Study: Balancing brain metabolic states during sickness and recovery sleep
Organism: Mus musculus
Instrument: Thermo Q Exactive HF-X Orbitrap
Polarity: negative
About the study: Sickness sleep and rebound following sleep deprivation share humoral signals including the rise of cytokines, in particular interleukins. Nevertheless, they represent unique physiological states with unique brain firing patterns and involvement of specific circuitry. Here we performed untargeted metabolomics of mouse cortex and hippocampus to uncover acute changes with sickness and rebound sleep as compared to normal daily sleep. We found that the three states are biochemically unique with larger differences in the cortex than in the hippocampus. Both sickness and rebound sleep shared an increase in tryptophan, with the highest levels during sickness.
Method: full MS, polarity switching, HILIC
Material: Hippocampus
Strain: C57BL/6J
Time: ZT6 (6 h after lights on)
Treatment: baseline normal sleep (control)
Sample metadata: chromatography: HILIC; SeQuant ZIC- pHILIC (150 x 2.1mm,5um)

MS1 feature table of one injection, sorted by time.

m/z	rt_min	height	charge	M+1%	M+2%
382.8178	16.17	1.2e6	-	-	-
464.7635	16.17	1.0e6	-	-	-
161.9573	16.17	5.9e5	-	-	-
356.8325	16.17	5.6e5	-	-	-
412.7991	16.17	4.9e5	-	-	-
262.8777	16.17	4.8e5	-	-	-
344.8234	16.17	4.6e5	-	-	-
304.8693	16.17	4.0e5	-	-	-
296.8946	16.17	3.9e5	-	-	-
252.9049	16.17	3.8e5	-	-	-
478.7709	16.17	3.7e5	-	-	-
494.7451	16.17	3.5e5	-	-	-
398.7916	16.18	1.2e6	-	-	-
290.8609	16.18	1.1e6	-	-	-
480.7375	16.18	6.8e5	-	-	-
372.8064	16.18	5.6e5	-	-	-
194.9078	16.18	5.3e5	-	-	-
282.8875	16.18	3.2e5	-	-	-
334.8507	16.18	3.1e5	-	-	-
400.7897	16.18	2.9e5	-	-	-
276.8535	16.22	3.4e6	1	3	22
358.7992	16.22	2.7e6	-	-	-
414.7657	16.22	1.3e6	-	-	-
320.8432	16.22	9.3e5	-	-	-
360.7974	16.22	6.7e5	-	-	-
428.7729	16.22	5.0e5	-	-	-
510.7188	16.22	3.8e5	-	-	-
420.7996	16.22	3.5e5	-	-	-
596.6683	16.22	3.0e5	-	-	-
115.0763	16.24	4.5e6	-	-	-
121.0294	16.24	4.0e6	-	-	-
260.9055	16.24	3.9e6	1	4	-
93.0345	16.24	3.6e6	-	-	-
129.0920	16.24	2.1e6	-	-	-
496.7115	16.24	1.1e6	-	-	-
416.7638	16.24	4.7e5	-	-	-
498.7094	16.24	4.0e5	-	-	-
634.6243	16.24	4.0e5	-	-	-
73.0294	16.26	1.8e6	-	-	-
84.0090	16.26	1.5e6	-	-	-
214.9106	16.26	1.3e6	-	-	-
252.8665	16.26	4.9e5	-	-	-
160.9453	16.26	3.5e5	-	-	-
552.6782	16.26	3.3e5	-	-	-
118.9575	16.28	4.2e6	-	-	-
74.9677	16.28	6.9e5	-	-	-
254.8716	16.28	6.6e5	-	-	-
116.9693	16.28	3.9e5	-	-	-
652.5963	16.28	3.0e5	-	-	-
336.8173	16.30	4.2e6	1	3	31
260.9055	16.30	4.0e6	1	4	14
143.1076	16.30	2.8e6	-	-	-
128.0352	16.30	2.6e6	-	-	-
298.8613	16.30	1.6e6	-	-	-
177.9312	16.30	1.5e6	-	-	-
474.7294	16.30	7.3e5	-	-	-
97.9837	16.30	5.5e5	-	-	-
117.9627	16.30	5.1e5	-	-	-
172.9258	16.30	4.7e5	-	-	-
536.7300	16.30	4.3e5	-	-	-
242.8949	16.30	4.2e5	-	-	-
116.9487	16.30	4.1e5	-	-	-
360.8618	16.30	3.5e5	-	-	-
116.9618	16.30	3.4e5	-	-	-
570.6501	16.30	3.1e5	-	-	-
250.8683	16.32	3.3e6	-	-	-
430.7395	16.32	2.3e6	1	5	43
216.9157	16.32	1.9e6	-	-	-
512.6852	16.32	1.8e6	-	-	-
306.8348	16.32	1.8e6	-	-	-
312.8687	16.32	1.7e6	-	-	-
436.7735	16.32	1.5e6	-	-	-
514.6831	16.32	1.1e6	-	-	-
119.0015	16.32	7.7e5	-	-	-
398.8175	16.32	6.9e5	-	-	-
612.6422	16.32	5.7e5	-	-	-
210.8818	16.32	5.0e5	-	-	-
568.6525	16.32	4.7e5	-	-	-
650.5980	16.32	4.7e5	-	-	-
438.7714	16.32	4.6e5	-	-	-
116.9697	16.32	4.5e5	-	-	-
183.9652	16.32	4.3e5	-	-	-
308.8329	16.32	4.3e5	-	-	-
390.7786	16.32	3.9e5	-	-	-
218.9138	16.32	3.7e5	-	-	-
300.8594	16.32	3.7e5	-	-	-
614.6401	16.32	3.7e5	-	-	-
91.0220	16.33	4.6e6	-	-	-
121.0294	16.33	3.7e6	-	-	-
240.8573	16.33	4.3e5	-	-	-
116.9620	16.33	3.6e5	-	-	-
268.8788	16.33	3.2e5	-	-	-
138.0195	16.35	3.6e6	-	-	-
350.8245	16.35	1.2e6	-	-	-
444.7469	16.37	6.7e5	-	-	-
526.6927	16.37	6.3e5	-	-	-
564.6486	16.37	4.6e5	-	-	-
450.7809	16.37	4.5e5	-	-	-
664.6052	16.37	3.3e5	-	-	-
626.6492	16.37	3.0e5	1	34	67
488.7368	16.41	4.3e5	-	-	-
388.7805	16.43	1.4e6	-	-	-
89.0243	16.43	1.2e6	-	-	-
78.9590	16.45	3.0e6	-	-	-
540.7000	16.45	5.8e5	1	23	30
464.7401	16.45	3.0e5	-	-	-
129.0920	16.47	2.3e6	-	-	-
502.7442	16.47	1.2e6	1	13	28
174.9522	16.47	5.8e5	-	-	-
372.8065	16.49	3.9e5	-	-	-
716.6649	16.49	3.6e5	-	-	-
483.7661	16.49	3.3e5	1	50	-
464.7880	16.50	1.8e6	1	9	18
426.8321	16.52	1.9e6	-	-	-
290.8608	16.52	7.2e5	-	-	-
486.7704	16.52	4.5e5	-	-	-
678.7085	16.52	4.4e5	-	-	-
700.6908	16.52	3.3e5	-	-	-
196.9385	16.54	2.6e6	-	-	-
448.8143	16.54	9.8e5	-	-	-
640.7528	16.54	6.2e5	-	-	-
662.7352	16.54	3.0e5	-	-	-
602.7968	16.56	9.9e5	-	-	-
234.8944	16.56	8.6e5	-	-	-
624.7787	16.56	4.4e5	-	-	-
84.0090	16.58	1.3e6	-	-	-
115.0763	16.60	4.5e6	-	-	-
94.9805	16.60	4.5e6	-	-	-
143.1076	16.60	3.0e6	-	-	-
128.0352	16.60	2.7e6	-	-	-
388.8765	16.60	2.1e6	-	-	-
410.8583	16.60	1.2e6	-	-	-
174.9520	16.60	1.0e6	-	-	-
174.9527	16.60	7.2e5	-	-	-
101.0607	16.62	4.2e6	-	-	-
121.0294	16.62	4.0e6	-	-	-
93.0345	16.62	3.9e6	-	-	-
138.0195	16.62	3.8e6	-	-	-
87.0450	16.62	3.2e6	-	-	-
129.0920	16.62	2.4e6	-	-	-
73.0294	16.62	1.8e6	-	-	-
564.8405	16.62	1.7e6	1	5	-
112.0515	16.62	1.2e6	1	5	-
586.8226	16.62	9.6e5	-	-	-
93.0012	16.62	8.0e5	-	-	-
762.7881	16.62	3.1e5	-	-	-
219.1753	16.64	2.7e6	-	-	-
174.9746	16.64	9.2e5	-	-	-
394.8843	16.64	4.9e5	-	-	-
196.9385	16.65	3.8e6	-	-	-
78.9590	16.67	3.5e6	-	-	-
166.9936	16.67	1.3e6	-	-	-
174.9518	16.67	1.1e6	-	-	-
174.9379	16.69	8.9e5	-	-	-
87.0451	16.71	3.2e6	-	-	-
96.9695	16.71	1.6e6	-	-	-
138.0195	16.73	3.5e6	-	-	-
84.0090	16.73	1.6e6	-	-	-
94.9901	16.75	2.1e6	-	-	-
219.1753	16.77	2.9e6	-	-	-
73.0294	16.77	1.8e6	-	-	-
160.9492	16.77	6.6e5	-	-	-
740.8055	16.77	3.6e5	-	-	-
89.0243	16.79	1.1e6	-	-	-
174.9524	16.80	1.1e6	-	-	-
570.8485	16.80	4.0e5	-	-	-
93.0345	16.82	3.8e6	-	-	-
143.1076	16.82	3.0e6	-	-	-
128.0352	16.82	2.6e6	-	-	-
93.0012	16.82	8.3e5	-	-	-
101.0607	16.84	4.3e6	-	-	-
138.0195	16.84	3.6e6	-	-	-
87.0450	16.86	3.1e6	-	-	-
73.0294	16.86	1.9e6	-	-	-
174.9752	16.92	9.2e5	-	-	-
78.9590	16.94	3.6e6	-	-	-
171.1390	16.94	1.4e6	-	-	-
84.0090	16.96	1.5e6	-	-	-
191.0196	16.96	5.0e5	-	-	-
128.0352	16.97	2.6e6	-	-	-
89.0243	16.97	1.1e6	-	-	-
372.9023	17.01	2.6e6	-	-	-
212.9125	17.01	2.1e6	-	-	-
129.0920	17.01	2.1e6	-	-	-
176.9606	17.01	1.8e6	-	-	-
272.9240	17.01	9.2e5	-	-	-
156.9423	17.01	3.2e5	-	-	-
121.0293	17.03	3.9e6	-	-	-
93.0345	17.03	3.7e6	-	-	-
196.9385	17.03	3.3e6	-	-	-
548.8665	17.03	2.1e6	-	-	-
73.0294	17.03	2.0e6	-	-	-
96.9695	17.03	1.5e6	-	-	-
93.0012	17.03	7.9e5	-	-	-
101.0607	17.05	4.0e6	-	-	-
87.0450	17.05	3.1e6	-	-	-
350.9102	17.05	3.3e5	-	-	-
116.9284	17.11	5.2e5	-	-	-
158.9502	17.11	4.3e5	-	-	-
157.1232	17.12	3.8e6	-	-	-
78.9590	17.12	3.4e6	-	-	-
129.0920	17.12	2.4e6	-	-	-
128.0352	17.16	2.8e6	-	-	-
174.9599	17.16	1.1e6	-	-	-
84.0090	17.18	1.6e6	-	-	-
174.9635	17.18	4.4e5	-	-	-
115.0763	17.20	4.5e6	-	-	-
143.1076	17.20	2.8e6	-	-	-
238.8916	17.22	1.0e6	-	-	-
101.0607	17.24	4.2e6	-	-	-
138.0195	17.24	3.8e6	-	-	-
219.1753	17.24	2.7e6	-	-	-
87.0450	17.26	2.9e6	-	-	-
174.9762	17.26	8.8e5	-	-	-
73.0294	17.27	1.7e6	-	-	-
157.1233	17.33	3.9e6	-	-	-
93.0345	17.33	3.8e6	-	-	-
78.9590	17.33	3.6e6	-	-	-
128.0352	17.33	2.7e6	-	-	-
73.0294	17.33	1.9e6	-	-	-
174.9521	17.33	1.1e6	-	-	-
93.0012	17.33	8.1e5	-	-	-
174.9737	17.33	4.6e5	-	-	-
87.7311	17.33	3.6e5	-	-	-
350.9079	17.33	3.1e5	-	-	-
101.0607	17.35	4.1e6	-	-	-
89.0243	17.35	1.0e6	-	-	-
138.0195	17.41	3.6e6	-	-	-
128.0352	17.42	2.7e6	-	-	-
129.0919	17.44	2.0e6	-	-	-
106.0409	17.44	5.0e5	-	-	-
143.1076	17.46	2.9e6	-	-	-
129.0920	17.46	2.2e6	-	-	-
175.9598	17.46	1.6e6	-	-	-
157.1232	17.48	3.9e6	-	-	-
93.0345	17.48	3.9e6	-	-	-
138.0195	17.48	3.7e6	-	-	-
87.0451	17.48	3.2e6	-	-	-
96.9695	17.48	1.5e6	-	-	-
351.9239	17.50	9.4e5	-	-	-
724.8329	17.50	4.1e5	-	-	-
174.9751	17.52	1.0e6	-	-	-
156.9623	17.52	3.0e5	-	-	-
174.9390	17.54	7.5e5	-	-	-
94.9929	17.54	3.5e5	-	-	-
174.9524	17.59	1.1e6	-	-	-
174.9527	17.59	9.2e5	-	-	-
84.0090	17.61	1.4e6	-	-	-
174.9763	17.61	8.3e5	-	-	-
102.0559	17.61	4.7e5	-	-	-
156.9423	17.61	3.1e5	-	-	-
93.0345	17.63	3.7e6	-	-	-
138.0195	17.65	3.9e6	-	-	-
96.9695	17.65	1.5e6	-	-	-
112.0515	17.65	1.1e6	-	-	-
174.9609	17.65	1.1e6	-	-	-
214.9366	17.65	9.9e5	-	-	-
115.0399	17.65	9.2e5	-	-	-
156.9497	17.65	3.1e5	-	-	-
101.0607	17.67	4.1e6	-	-	-
78.9590	17.67	3.6e6	-	-	-
143.1076	17.67	3.0e6	-	-	-
94.9902	17.67	2.9e6	-	-	-
219.1753	17.67	2.7e6	-	-	-
129.0920	17.67	2.3e6	-	-	-
73.0294	17.67	1.8e6	-	-	-
171.1390	17.67	1.4e6	-	-	-
121.0294	17.69	3.8e6	-	-	-
174.9376	17.69	1.0e6	-	-	-
372.8901	17.69	5.9e5	-	-	-
358.9064	17.69	5.6e5	-	-	-
176.9606	17.71	1.8e6	-	-	-
216.9251	17.71	8.1e5	-	-	-
332.9100	17.71	4.8e5	-	-	-
128.0352	17.72	2.7e6	-	-	-
73.0294	17.72	1.9e6	-	-	-
166.9937	17.72	1.2e6	-	-	-
352.9246	17.72	1.0e6	-	-	-
528.8888	17.72	3.2e5	-	-	-
89.0244	17.74	1.0e6	-	-	-
156.9426	17.76	3.4e5	-	-	-
78.9590	17.78	3.5e6	-	-	-
174.9519	17.78	1.2e6	-	-	-
115.0763	17.80	4.6e6	-	-	-
101.0607	17.80	4.1e6	-	-	-
121.0294	17.80	3.7e6	-	-	-
138.0195	17.80	3.5e6	-	-	-
115.0399	17.80	8.5e5	-	-	-
174.9750	17.82	1.0e6	-	-	-
83.0250	17.82	3.0e5	-	-	-
94.9805	17.84	3.9e6	-	-	-
166.9936	17.86	1.6e6	-	-	-
550.8302	17.86	6.0e5	-	-	-
93.0345	17.88	3.6e6	-	-	-
138.0195	17.88	3.6e6	-	-	-
87.0451	17.88	3.3e6	-	-	-
143.1076	17.88	3.0e6	-	-	-
84.0090	17.88	1.5e6	1	5	-
171.1390	17.88	1.3e6	-	-	-
96.9695	17.89	1.5e6	-	-	-
93.0012	17.93	7.1e5	-	-	-
115.0763	17.95	4.3e6	-	-	-
219.1753	17.95	2.7e6	-	-	-
176.9607	17.95	1.7e6	-	-	-
196.9385	17.97	2.2e6	-	-	-
156.9478	17.97	7.0e5	-	-	-
128.0352	17.99	2.7e6	-	-	-
174.9381	17.99	9.5e5	-	-	-
96.9695	18.03	1.5e6	-	-	-
91.0220	18.04	4.5e6	-	-	-
138.0195	18.04	3.5e6	-	-	-
84.0090	18.04	1.4e6	-	-	-
878.8139	18.06	3.9e5	-	-	-
156.9298	18.06	3.0e5	-	-	-
174.9521	18.08	1.2e6	-	-	-
156.9422	18.08	3.5e5	-	-	-
350.9084	18.08	3.3e5	-	-	-
101.0607	18.10	3.9e6	-	-	-
93.0345	18.10	3.5e6	-	-	-
73.0294	18.10	1.8e6	-	-	-
89.0243	18.10	1.1e6	-	-	-
174.9756	18.10	9.1e5	-	-	-
156.9622	18.10	3.0e5	-	-	-
94.9805	18.12	4.4e6	-	-	-
121.0294	18.12	3.8e6	-	-	-
138.0195	18.12	3.7e6	-	-	-
219.1753	18.12	2.8e6	-	-	-
129.0920	18.12	2.3e6	-	-	-
143.1076	18.14	2.9e6	-	-	-
128.0352	18.14	2.5e6	-	-	-
112.0515	18.14	1.1e6	-	-	-
174.9368	18.14	8.3e5	-	-	-
196.9385	18.18	2.0e6	-	-	-
138.0195	18.19	3.6e6	-	-	-
174.9523	18.19	1.0e6	-	-	-
156.9430	18.21	3.3e5	-	-	-
115.0763	18.23	4.6e6	-	-	-
93.0345	18.23	3.6e6	-	-	-
78.9590	18.23	3.3e6	-	-	-
73.0294	18.23	1.7e6	-	-	-
176.9606	18.23	1.7e6	-	-	-
171.1390	18.23	1.3e6	-	-	-
174.9610	18.27	1.2e6	-	-	-
350.9332	18.27	3.1e5	-	-	-
174.9747	18.29	1.0e6	-	-	-
156.9497	18.29	3.6e5	-	-	-
527.8881	18.29	3.4e5	-	-	-
138.0195	18.31	3.5e6	-	-	-
129.0920	18.31	2.3e6	-	-	-
94.9805	18.33	4.4e6	-	-	-
101.0607	18.34	4.0e6	-	-	-
121.0294	18.34	3.8e6	-	-	-
87.0451	18.34	3.1e6	-	-	-
96.9695	18.34	1.4e6	-	-	-
93.0345	18.36	3.6e6	-	-	-
174.9591	18.36	2.2e6	-	-	-
73.0294	18.36	1.8e6	-	-	-
84.0090	18.36	1.3e6	-	-	-
174.9619	18.36	1.0e6	-	-	-
216.9252	18.36	8.7e5	-	-	-
94.9929	18.36	5.4e5	-	-	-
128.0352	18.38	2.7e6	-	-	-
174.9746	18.38	8.5e5	-	-	-
166.9938	18.40	1.2e6	-	-	-
112.0515	18.40	9.9e5	-	-	-
94.9806	18.42	4.1e6	-	-	-
94.9901	18.42	2.4e6	-	-	-
174.9522	18.42	1.0e6	-	-	-
174.9369	18.42	8.7e5	-	-	-
93.0012	18.42	7.9e5	-	-	-
96.9695	18.44	1.5e6	-	-	-
214.9366	18.44	1.0e6	-	-	-
272.8874	18.44	4.0e5	-	-	-
78.9590	18.48	3.5e6	-	-	-
143.1076	18.48	3.0e6	-	-	-
91.0220	18.49	4.6e6	-	-	-
93.0345	18.49	3.7e6	-	-	-
138.0195	18.49	3.6e6	-	-	-
129.0920	18.49	2.5e6	-	-	-
174.9746	18.49	9.4e5	-	-	-
73.0294	18.51	1.7e6	-	-	-
115.0399	18.51	9.5e5	-	-	-
702.8493	18.51	9.2e5	1	6	-
143.1076	18.53	3.1e6	-	-	-
219.1753	18.53	2.9e6	-	-	-
128.0352	18.53	2.5e6	-	-	-
121.0294	18.55	3.9e6	-	-	-
93.0345	18.55	3.9e6	-	-	-
176.9606	18.55	1.7e6	-	-	-
216.9251	18.55	9.2e5	-	-	-
89.0243	18.57	1.0e6	-	-	-
93.0012	18.57	7.3e5	-	-	-
101.0607	18.59	4.1e6	-	-	-
174.9752	18.59	8.9e5	-	-	-
174.9521	18.61	1.1e6	-	-	-
275.8818	18.61	7.1e5	-	-	-
374.8662	18.61	7.0e5	-	-	-
350.9079	18.61	3.0e5	-	-	-
726.7938	18.63	1.5e6	-	-	-
121.0293	18.66	4.3e6	-	-	-
